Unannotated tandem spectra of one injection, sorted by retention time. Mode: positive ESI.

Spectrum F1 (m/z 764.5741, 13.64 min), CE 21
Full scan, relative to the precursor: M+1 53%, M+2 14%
#Peak m/z|relative abundance
102.128|100.00
607.392|1.13
663.453|1.08
764.574|33.98

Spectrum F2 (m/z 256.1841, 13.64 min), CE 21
#Peak m/z|relative abundance
88.076|0.66
125.107|0.73
194.009|4.95
256.184|100.00

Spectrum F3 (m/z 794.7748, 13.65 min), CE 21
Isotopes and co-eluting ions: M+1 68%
#Peak m/z|relative abundance
132.138|43.29
170.114|29.44
187.216|36.35
312.009|29.91
377.941|30.59
404.268|30.71
438.267|30.35
794.775|100.00

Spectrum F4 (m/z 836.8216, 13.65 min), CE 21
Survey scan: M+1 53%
#Peak m/z|relative abundance
102.128|100.00
639.431|2.26
813.248|2.63
836.822|3.53

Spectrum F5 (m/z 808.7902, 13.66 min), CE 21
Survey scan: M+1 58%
#Peak m/z|relative abundance
121.901|48.02
138.044|43.33
213.934|45.90
248.288|51.71
426.442|47.24
636.480|55.66
683.604|54.88
777.306|48.51
808.792|100.00

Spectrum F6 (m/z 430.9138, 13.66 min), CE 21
#Peak m/z|relative abundance
60.081|7.96
63.897|2.75
64.977|11.60
75.978|2.87
89.927|3.04
98.984|6.96
136.950|2.92
158.964|100.00
430.915|20.83

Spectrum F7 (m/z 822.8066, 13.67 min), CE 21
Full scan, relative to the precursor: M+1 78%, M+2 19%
#Peak m/z|relative abundance
88.112|100.00
98.023|3.24
138.185|3.02
153.097|2.81
270.988|2.67
464.166|2.90
822.804|7.56

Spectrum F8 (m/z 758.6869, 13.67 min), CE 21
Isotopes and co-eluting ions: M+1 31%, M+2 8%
#Peak m/z|relative abundance
281.050|3.37
299.061|5.74
355.070|2.12
359.029|3.08
389.339|3.18
390.343|3.55
415.038|3.06
429.089|2.38
503.107|2.19
758.686|100.00

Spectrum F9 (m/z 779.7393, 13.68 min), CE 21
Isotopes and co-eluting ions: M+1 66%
#Peak m/z|relative abundance
104.109|39.61
116.107|55.17
116.143|100.00
233.125|37.25
584.584|40.36
636.634|35.02
679.082|37.20
737.448|39.76
740.120|34.84

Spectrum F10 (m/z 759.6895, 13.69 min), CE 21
#Peak m/z|relative abundance
149.045|4.95
184.073|4.10
281.051|3.85
299.062|8.54
355.069|2.88
359.028|3.11
360.030|2.77
390.342|5.03
429.088|4.12
759.690|100.00

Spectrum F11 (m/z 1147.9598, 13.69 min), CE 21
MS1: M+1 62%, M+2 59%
#Peak m/z|relative abundance
180.863|3.04
301.142|3.05
342.005|3.30
413.266|100.00
414.267|4.23
421.978|2.48
465.094|2.75
1132.491|3.37

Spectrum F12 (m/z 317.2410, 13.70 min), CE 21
#Peak m/z|relative abundance
100.003|7.21
102.128|100.00
128.890|7.10
199.954|6.98

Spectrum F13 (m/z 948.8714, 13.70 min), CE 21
#Peak m/z|relative abundance
114.147|3.66
136.162|3.79
268.050|3.90
367.334|4.41
368.856|3.96
394.914|4.60
524.028|4.03
525.097|4.02
649.591|100.00
948.876|32.47

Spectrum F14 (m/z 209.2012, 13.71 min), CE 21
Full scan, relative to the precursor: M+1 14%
#Peak m/z|relative abundance
149.023|4.66
167.034|0.78
209.201|100.00

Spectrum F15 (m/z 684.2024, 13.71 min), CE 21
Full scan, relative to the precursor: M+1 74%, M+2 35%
#Peak m/z|relative abundance
73.047|8.49
149.045|8.94
202.090|7.21
221.084|11.98
239.095|7.85
341.019|14.05
355.070|31.69
359.029|31.40
429.089|46.83
684.203|100.00

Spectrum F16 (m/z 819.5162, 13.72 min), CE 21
#Peak m/z|relative abundance
102.944|90.72
128.126|94.82
163.011|99.27
173.225|100.00

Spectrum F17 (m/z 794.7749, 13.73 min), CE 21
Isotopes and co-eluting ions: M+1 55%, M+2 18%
#Peak m/z|relative abundance
113.133|80.66
165.186|92.14
185.775|100.00
265.853|84.42
294.359|83.94
632.888|92.92

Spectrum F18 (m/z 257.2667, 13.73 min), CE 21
#Peak m/z|relative abundance
57.023|0.81
61.031|0.89
64.048|0.96
123.140|0.94
195.013|1.82
196.005|1.77
257.267|100.00

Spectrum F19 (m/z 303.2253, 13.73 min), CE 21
#Peak m/z|relative abundance
51.957|6.52
102.128|100.00
139.051|6.69
201.783|7.24
264.757|7.17

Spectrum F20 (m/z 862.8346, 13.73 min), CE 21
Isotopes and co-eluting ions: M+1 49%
#Peak m/z|relative abundance
102.128|100.00
200.201|23.85
263.133|5.32
306.850|5.12
352.906|5.80
625.047|5.76

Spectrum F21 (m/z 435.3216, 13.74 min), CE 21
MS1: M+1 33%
#Peak m/z|relative abundance
78.943|20.51
131.955|20.10
175.078|20.47
294.826|22.47
435.325|100.00

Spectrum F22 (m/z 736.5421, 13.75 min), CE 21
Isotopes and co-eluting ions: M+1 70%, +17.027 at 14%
#Peak m/z|relative abundance
182.029|3.19
201.246|2.97
226.806|3.02
309.036|3.36
495.264|6.54
551.327|10.14
607.389|16.53
663.453|11.65
736.542|100.00

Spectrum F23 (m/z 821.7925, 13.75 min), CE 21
#Peak m/z|relative abundance
143.950|19.49
203.085|100.00
328.118|20.46
332.221|18.86
371.729|22.81
413.265|29.10
484.011|21.84
567.874|19.60
667.449|20.40
821.792|42.38

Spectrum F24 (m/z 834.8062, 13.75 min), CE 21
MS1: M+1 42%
#Peak m/z|relative abundance
141.921|38.56
149.044|33.42
172.170|85.88
299.061|54.91
355.070|100.00
356.072|48.01
357.068|92.31
476.828|31.22
513.785|33.75
747.493|60.48

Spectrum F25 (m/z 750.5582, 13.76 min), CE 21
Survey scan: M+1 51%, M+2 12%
#Peak m/z|relative abundance
88.112|100.00
551.329|1.15
750.558|56.01

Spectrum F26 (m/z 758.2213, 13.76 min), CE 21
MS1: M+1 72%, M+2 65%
#Peak m/z|relative abundance
149.045|9.59
239.095|9.17
281.051|13.45
299.061|24.51
341.018|9.04
355.069|10.07
359.029|14.04
429.088|11.66
503.106|10.07
758.221|100.00

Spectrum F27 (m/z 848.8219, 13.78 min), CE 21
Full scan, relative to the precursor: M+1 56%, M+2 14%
#Peak m/z|relative abundance
137.081|61.11
152.071|59.32
186.185|100.00
266.312|60.40
485.437|64.91
577.519|67.30
654.163|58.56
702.738|70.67
744.776|81.48
779.956|67.41

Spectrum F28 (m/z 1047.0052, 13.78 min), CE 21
#Peak m/z|relative abundance
392.153|5.03
682.694|5.74
691.750|4.80
728.239|5.34
896.808|5.59
1047.003|100.00

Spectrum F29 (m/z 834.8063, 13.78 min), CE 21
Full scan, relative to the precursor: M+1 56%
#Peak m/z|relative abundance
90.045|53.79
102.128|52.20
172.170|94.14
173.172|67.66
299.063|51.03
334.118|60.47
355.070|71.15
356.070|100.00
357.068|84.80
360.816|51.98

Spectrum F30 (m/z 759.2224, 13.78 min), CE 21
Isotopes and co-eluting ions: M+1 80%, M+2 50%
#Peak m/z|relative abundance
184.074|8.87
281.051|8.88
282.052|6.58
299.062|15.84
300.063|7.43
355.069|6.70
356.070|6.30
359.029|6.67
416.038|6.53
759.223|100.00

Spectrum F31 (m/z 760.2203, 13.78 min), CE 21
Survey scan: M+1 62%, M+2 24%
#Peak m/z|relative abundance
158.964|5.23
184.073|32.35
281.051|8.39
299.063|11.38
300.062|5.18
301.059|6.43
415.034|6.19
417.034|7.30
505.106|5.82
760.220|100.00

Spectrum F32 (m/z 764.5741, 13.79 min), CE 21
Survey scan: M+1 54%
#Peak m/z|relative abundance
102.128|100.00
607.392|1.51
764.574|35.28

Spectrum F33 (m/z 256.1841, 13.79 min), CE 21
#Peak m/z|relative abundance
88.076|0.54
125.107|0.83
194.009|5.19
256.184|100.00

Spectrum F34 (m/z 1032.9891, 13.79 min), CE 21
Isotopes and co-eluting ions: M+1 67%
#Peak m/z|relative abundance
146.155|7.24
151.963|7.59
179.988|5.87
184.899|6.50
200.204|7.14
226.883|6.59
563.835|7.04
775.979|7.42
1032.986|100.00

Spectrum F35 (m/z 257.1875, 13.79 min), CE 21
#Peak m/z|relative abundance
195.012|4.28
196.006|1.71
220.847|1.14
257.187|100.00

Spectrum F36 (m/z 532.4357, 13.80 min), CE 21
#Peak m/z|relative abundance
142.123|100.00
200.026|33.42
231.286|33.08
355.298|30.49
411.685|31.13
442.991|30.59

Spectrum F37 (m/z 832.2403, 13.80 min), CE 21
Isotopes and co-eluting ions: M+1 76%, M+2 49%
#Peak m/z|relative abundance
138.830|6.05
170.155|6.04
221.084|10.77
281.051|14.78
299.062|20.53
355.070|63.62
359.028|8.36
415.036|9.65
429.088|7.31
832.238|100.00

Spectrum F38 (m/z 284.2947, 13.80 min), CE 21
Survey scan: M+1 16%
#Peak m/z|relative abundance
284.056|1.25
284.295|100.00

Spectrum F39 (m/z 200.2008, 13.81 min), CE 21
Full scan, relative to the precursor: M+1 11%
#Peak m/z|relative abundance
140.143|29.15
200.201|100.00

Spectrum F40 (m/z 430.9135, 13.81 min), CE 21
#Peak m/z|relative abundance
60.081|3.51
64.977|11.95
96.877|2.41
154.161|2.50
158.964|100.00
203.085|16.56
262.752|2.72
271.211|2.56
430.915|17.18

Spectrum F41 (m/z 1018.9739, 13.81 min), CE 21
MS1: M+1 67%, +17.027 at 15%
#Peak m/z|relative abundance
112.865|7.65
176.873|7.60
193.011|7.81
300.966|7.46
357.222|7.92
1018.978|100.00

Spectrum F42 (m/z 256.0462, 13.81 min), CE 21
#Peak m/z|relative abundance
88.076|6.52
125.107|6.61
194.009|59.63
256.046|100.00

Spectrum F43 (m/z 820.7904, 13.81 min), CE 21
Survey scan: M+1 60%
#Peak m/z|relative abundance
179.984|87.70
277.925|97.80
315.298|84.72
330.321|87.50
538.095|95.85
671.608|100.00

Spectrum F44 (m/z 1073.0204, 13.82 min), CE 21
#Peak m/z|relative abundance
116.045|3.35
284.086|4.40
300.790|4.01
718.901|3.96
871.643|4.01
1073.020|100.00

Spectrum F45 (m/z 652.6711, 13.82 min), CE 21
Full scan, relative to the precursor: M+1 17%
#Peak m/z|relative abundance
88.112|100.00
115.841|6.36
225.031|6.82
232.018|8.08
260.136|6.17
365.410|6.06
560.656|8.58
565.564|7.00
652.671|40.14

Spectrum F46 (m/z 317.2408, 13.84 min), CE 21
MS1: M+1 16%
#Peak m/z|relative abundance
69.025|10.95
78.910|9.33
102.128|100.00
170.929|8.98

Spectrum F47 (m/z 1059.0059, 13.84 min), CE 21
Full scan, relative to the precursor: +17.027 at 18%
#Peak m/z|relative abundance
112.057|7.04
114.113|6.28
119.130|6.08
203.086|34.33
232.769|6.27
249.757|8.47
274.809|5.84
771.739|7.09
824.825|6.74
1059.004|100.00

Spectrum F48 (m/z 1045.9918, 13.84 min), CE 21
#Peak m/z|relative abundance
126.132|5.54
297.977|5.10
310.712|5.32
327.673|6.31
477.774|5.83
741.854|5.42
776.620|5.49
1045.995|100.00

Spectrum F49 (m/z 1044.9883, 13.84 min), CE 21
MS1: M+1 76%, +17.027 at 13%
#Peak m/z|relative abundance
133.083|3.95
158.938|4.12
214.769|3.64
217.066|3.70
402.829|3.86
419.888|4.23
503.261|4.31
873.578|4.43
1044.988|100.00

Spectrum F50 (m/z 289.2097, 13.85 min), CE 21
#Peak m/z|relative abundance
75.988|11.82
86.966|11.69
88.112|100.00
90.045|12.67
109.855|13.73
111.032|12.35
158.964|15.31
168.115|13.18

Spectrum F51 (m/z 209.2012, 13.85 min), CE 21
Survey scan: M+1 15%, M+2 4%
#Peak m/z|relative abundance
149.023|4.14
167.034|0.64
209.201|100.00

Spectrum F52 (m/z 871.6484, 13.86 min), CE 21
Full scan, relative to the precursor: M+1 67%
#Peak m/z|relative abundance
209.201|100.00
315.311|9.72
386.989|13.21
403.139|10.74
590.620|12.87

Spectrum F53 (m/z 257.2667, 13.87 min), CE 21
#Peak m/z|relative abundance
53.071|0.91
60.063|0.88
126.105|0.89
126.111|1.24
143.069|1.05
195.013|2.00
196.005|1.78
203.085|5.11
224.165|0.84
257.267|100.00

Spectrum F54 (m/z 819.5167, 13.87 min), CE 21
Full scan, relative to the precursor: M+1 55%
#Peak m/z|relative abundance
91.306|62.26
94.519|67.97
111.279|65.14
115.287|82.57
117.359|78.76
156.138|100.00
181.486|65.62
217.553|81.64
380.988|73.97
400.845|70.46

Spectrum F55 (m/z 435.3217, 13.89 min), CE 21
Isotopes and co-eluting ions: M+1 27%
#Peak m/z|relative abundance
50.058|25.49
86.901|30.74
243.129|21.64
435.327|100.00

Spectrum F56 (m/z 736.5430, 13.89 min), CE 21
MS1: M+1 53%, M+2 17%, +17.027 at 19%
#Peak m/z|relative abundance
152.171|3.48
202.065|4.78
313.026|3.47
386.825|3.71
495.264|4.32
551.327|7.37
607.390|12.33
633.610|3.44
663.452|16.06
736.542|100.00

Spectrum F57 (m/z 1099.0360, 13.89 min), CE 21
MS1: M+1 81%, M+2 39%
#Peak m/z|relative abundance
384.419|7.34
397.741|6.51
498.840|6.59
869.916|6.15
1081.089|7.29
1099.034|100.00

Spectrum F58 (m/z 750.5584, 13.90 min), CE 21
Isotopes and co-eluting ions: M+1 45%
#Peak m/z|relative abundance
88.112|100.00
607.391|1.05
663.453|1.47
750.558|59.81

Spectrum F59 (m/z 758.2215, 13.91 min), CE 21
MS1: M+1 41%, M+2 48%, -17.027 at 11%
#Peak m/z|relative abundance
149.045|11.39
281.052|13.95
299.061|28.42
341.018|8.23
355.071|13.60
359.028|17.02
415.037|12.13
429.089|16.37
503.107|10.42
758.222|100.00

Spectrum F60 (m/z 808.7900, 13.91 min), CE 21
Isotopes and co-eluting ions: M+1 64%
#Peak m/z|relative abundance
203.085|100.00
301.812|21.37
310.049|20.72
337.795|21.28
407.881|23.23
521.788|25.71
632.824|23.46

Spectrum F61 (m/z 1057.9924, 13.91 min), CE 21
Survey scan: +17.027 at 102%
#Peak m/z|relative abundance
254.841|5.78
283.093|5.76
302.310|6.79
400.829|8.26
409.879|7.68
422.232|7.18
612.317|6.06
1057.993|100.00

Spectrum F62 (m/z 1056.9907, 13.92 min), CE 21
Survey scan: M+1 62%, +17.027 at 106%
#Peak m/z|relative abundance
158.228|5.77
182.650|5.73
397.628|5.06
1056.987|100.00

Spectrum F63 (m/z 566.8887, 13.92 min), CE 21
#Peak m/z|relative abundance
158.964|100.00
282.279|49.28
283.283|77.46
299.306|49.78
300.308|58.31
310.310|52.40
311.314|83.13
327.338|48.29
328.340|61.61
430.914|73.10

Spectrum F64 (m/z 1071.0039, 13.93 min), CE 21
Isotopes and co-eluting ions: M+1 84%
#Peak m/z|relative abundance
139.133|10.33
182.957|9.03
189.167|11.47
194.952|8.64
1071.007|100.00

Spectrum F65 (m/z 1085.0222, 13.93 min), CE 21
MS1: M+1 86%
#Peak m/z|relative abundance
142.931|14.86
549.406|15.82
550.514|12.93
810.221|13.45
917.795|13.46
1024.484|14.64
1026.754|12.19
1085.016|100.00

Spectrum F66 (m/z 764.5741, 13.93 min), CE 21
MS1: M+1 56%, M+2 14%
#Peak m/z|relative abundance
102.128|100.00
607.388|1.45
663.453|1.35
764.574|37.30

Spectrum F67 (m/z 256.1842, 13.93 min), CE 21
#Peak m/z|relative abundance
88.076|0.61
125.107|0.63
194.009|4.90
256.184|100.00

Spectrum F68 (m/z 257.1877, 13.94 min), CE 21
#Peak m/z|relative abundance
88.076|1.48
94.898|1.07
166.069|0.99
193.783|1.02
195.013|3.64
196.006|1.31
248.849|1.17
257.187|100.00

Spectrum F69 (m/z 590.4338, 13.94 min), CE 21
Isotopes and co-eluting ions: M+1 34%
#Peak m/z|relative abundance
70.104|15.91
102.128|100.00
337.985|14.00
456.734|16.96
590.429|30.88

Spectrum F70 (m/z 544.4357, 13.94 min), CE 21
#Peak m/z|relative abundance
73.104|72.05
88.112|70.76
158.964|100.00
215.226|80.73
224.021|83.36
247.281|83.43
319.860|72.11
522.936|68.62

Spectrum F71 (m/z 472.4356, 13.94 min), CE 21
#Peak m/z|relative abundance
50.984|52.20
69.911|46.53
92.986|45.41
102.128|100.00
136.035|46.19
138.174|50.63
176.993|43.31
213.948|45.90
215.763|47.17
222.912|45.78

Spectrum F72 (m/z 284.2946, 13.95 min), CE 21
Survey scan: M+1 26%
#Peak m/z|relative abundance
284.056|1.24
284.295|100.00

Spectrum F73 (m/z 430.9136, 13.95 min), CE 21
#Peak m/z|relative abundance
60.026|3.60
60.081|10.68
64.977|10.38
98.984|8.12
103.067|3.79
158.964|100.00
168.097|3.26
202.907|3.38
311.294|3.66
430.913|16.63

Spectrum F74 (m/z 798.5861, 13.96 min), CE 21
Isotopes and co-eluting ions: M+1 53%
#Peak m/z|relative abundance
85.991|79.05
124.104|82.34
135.924|73.02
257.174|80.83
326.935|90.47
333.846|92.89
364.908|83.47
439.432|92.19
505.121|100.00

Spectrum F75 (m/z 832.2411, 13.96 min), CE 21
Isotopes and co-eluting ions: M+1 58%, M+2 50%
#Peak m/z|relative abundance
221.085|8.87
239.096|7.82
281.050|9.94
285.008|7.38
299.062|13.99
355.070|53.81
359.030|7.00
370.356|12.41
415.036|14.20
832.239|100.00

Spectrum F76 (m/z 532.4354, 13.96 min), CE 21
#Peak m/z|relative abundance
76.979|29.00
142.123|100.00
201.803|27.10
204.029|27.98
383.694|29.83
511.758|30.74

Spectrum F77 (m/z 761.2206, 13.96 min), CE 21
#Peak m/z|relative abundance
80.948|9.83
158.964|21.73
184.074|74.46
203.085|44.31
253.879|9.67
281.051|11.57
352.897|8.37
595.037|8.45
665.290|8.63
761.222|100.00

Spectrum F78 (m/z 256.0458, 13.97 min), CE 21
#Peak m/z|relative abundance
88.076|7.51
125.107|7.90
194.009|70.44
256.046|100.00

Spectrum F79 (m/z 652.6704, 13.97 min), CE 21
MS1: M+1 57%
#Peak m/z|relative abundance
88.112|100.00
312.178|5.61
457.717|5.54
462.374|5.45
463.898|5.63
506.333|5.65
565.564|13.20
652.672|34.01

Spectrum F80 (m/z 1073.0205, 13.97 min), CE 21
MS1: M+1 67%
#Peak m/z|relative abundance
157.871|13.61
197.882|13.42
345.036|15.03
392.130|14.39
463.397|13.75
525.448|13.83
591.427|14.39
670.465|17.03
1073.017|100.00

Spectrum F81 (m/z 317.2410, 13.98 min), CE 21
#Peak m/z|relative abundance
58.050|8.98
102.128|100.00
145.849|8.20
275.807|8.99

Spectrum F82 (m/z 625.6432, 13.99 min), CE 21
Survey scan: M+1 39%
#Peak m/z|relative abundance
83.994|14.71
88.112|100.00
149.934|14.07
221.086|16.91
321.395|12.72
506.305|14.32
513.255|53.81
538.537|15.94
569.316|28.42
625.640|44.34

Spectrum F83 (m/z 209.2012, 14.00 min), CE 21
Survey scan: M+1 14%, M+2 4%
#Peak m/z|relative abundance
149.023|4.21
167.034|0.79
209.201|100.00

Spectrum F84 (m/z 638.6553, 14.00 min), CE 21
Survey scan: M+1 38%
#Peak m/z|relative abundance
90.872|12.01
102.128|100.00
103.131|21.88
139.126|9.69
168.086|9.99
502.167|9.14
538.539|9.88
541.182|9.53
566.570|15.66
625.020|10.88

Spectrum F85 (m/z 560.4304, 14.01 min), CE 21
#Peak m/z|relative abundance
65.982|36.50
94.058|41.19
158.964|100.00
170.154|61.08
204.041|43.70
227.267|41.31
241.799|42.38
357.140|46.39
424.896|43.82
440.483|41.94

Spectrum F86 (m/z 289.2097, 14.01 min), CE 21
#Peak m/z|relative abundance
88.112|100.00
190.019|10.49
266.331|11.29

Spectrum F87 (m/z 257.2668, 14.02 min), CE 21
#Peak m/z|relative abundance
89.921|0.83
160.064|0.87
195.013|1.82
196.005|1.77
257.267|100.00

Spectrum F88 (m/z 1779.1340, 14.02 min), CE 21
#Peak m/z|relative abundance
307.918|69.38
364.905|67.33
372.112|69.24
419.017|68.65
423.533|70.17
664.209|78.32
688.202|67.87
1250.129|71.09
1422.515|83.94
1779.146|100.00

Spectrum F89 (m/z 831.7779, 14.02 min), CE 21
#Peak m/z|relative abundance
221.085|20.15
229.290|14.70
281.053|26.49
299.062|22.59
355.070|100.00
369.352|46.41
370.355|45.60
414.446|13.39
415.039|31.62

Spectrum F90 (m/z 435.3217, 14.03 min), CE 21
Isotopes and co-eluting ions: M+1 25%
#Peak m/z|relative abundance
69.091|23.27
105.848|25.05
299.987|23.18
435.325|100.00

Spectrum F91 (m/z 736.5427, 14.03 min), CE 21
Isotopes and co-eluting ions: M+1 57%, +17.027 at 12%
#Peak m/z|relative abundance
221.768|3.02
236.203|3.07
310.716|3.49
391.124|3.18
495.264|4.46
551.328|10.37
607.390|15.16
663.452|15.39
702.180|3.66
736.542|100.00

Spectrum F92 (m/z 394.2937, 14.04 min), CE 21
#Peak m/z|relative abundance
79.017|44.17
81.113|43.18
150.027|81.98
151.028|84.05
157.860|43.77
209.117|100.00
394.296|77.28

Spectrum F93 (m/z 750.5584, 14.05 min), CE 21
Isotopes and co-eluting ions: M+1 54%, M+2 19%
#Peak m/z|relative abundance
88.112|100.00
607.390|1.22
663.453|1.81
750.558|53.12

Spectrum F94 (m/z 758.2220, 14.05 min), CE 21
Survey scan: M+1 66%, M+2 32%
#Peak m/z|relative abundance
149.045|10.46
281.052|14.87
299.062|30.74
341.017|10.52
355.069|16.48
359.028|15.65
415.036|14.23
429.090|14.76
503.107|11.29
758.221|100.00

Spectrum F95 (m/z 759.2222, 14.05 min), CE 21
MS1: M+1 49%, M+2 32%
#Peak m/z|relative abundance
184.073|8.67
281.051|9.96
299.061|21.54
355.070|7.83
359.028|11.26
391.355|10.95
416.036|8.28
429.089|9.27
430.091|11.06
759.222|100.00

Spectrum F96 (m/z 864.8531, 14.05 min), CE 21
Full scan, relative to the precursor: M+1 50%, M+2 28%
#Peak m/z|relative abundance
102.128|100.00
103.131|4.57
138.094|3.57
199.219|3.71
214.965|3.73
242.237|3.88
316.719|4.62
864.857|6.34

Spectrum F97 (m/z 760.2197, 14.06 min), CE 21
#Peak m/z|relative abundance
149.045|7.45
184.073|36.28
281.050|6.23
299.061|14.32
355.069|7.47
359.028|7.03
361.027|7.06
391.354|23.62
417.035|6.34
760.221|100.00

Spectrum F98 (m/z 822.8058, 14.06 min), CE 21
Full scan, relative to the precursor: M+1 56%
#Peak m/z|relative abundance
86.036|21.56
190.050|21.86
342.362|20.51
403.284|22.41
409.970|20.84
527.688|22.50
599.042|23.17
662.780|26.17
741.115|26.34
822.808|100.00

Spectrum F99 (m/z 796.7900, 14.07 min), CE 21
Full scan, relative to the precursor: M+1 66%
#Peak m/z|relative abundance
192.891|86.31
420.488|93.76
524.676|100.00
605.018|96.02

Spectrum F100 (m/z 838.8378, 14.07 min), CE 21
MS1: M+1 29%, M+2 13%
#Peak m/z|relative abundance
102.128|100.00
140.037|7.19
158.964|30.08
332.903|7.10
351.374|7.21
430.913|16.91
440.323|7.09
518.674|7.97
623.269|7.31
822.669|7.86

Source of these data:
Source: Homo sapiens; human cytomegalovirus
Instrument: Thermo Orbitrap Exploris 240
Time: 72 hours post infection
Strain: primary human foreskin fibroblasts (HFF)
Material: cultured primary fibroblast cells
Treatment: HCMV infection with vehicle (water)
Method: positive mode, reversed phase C18
Run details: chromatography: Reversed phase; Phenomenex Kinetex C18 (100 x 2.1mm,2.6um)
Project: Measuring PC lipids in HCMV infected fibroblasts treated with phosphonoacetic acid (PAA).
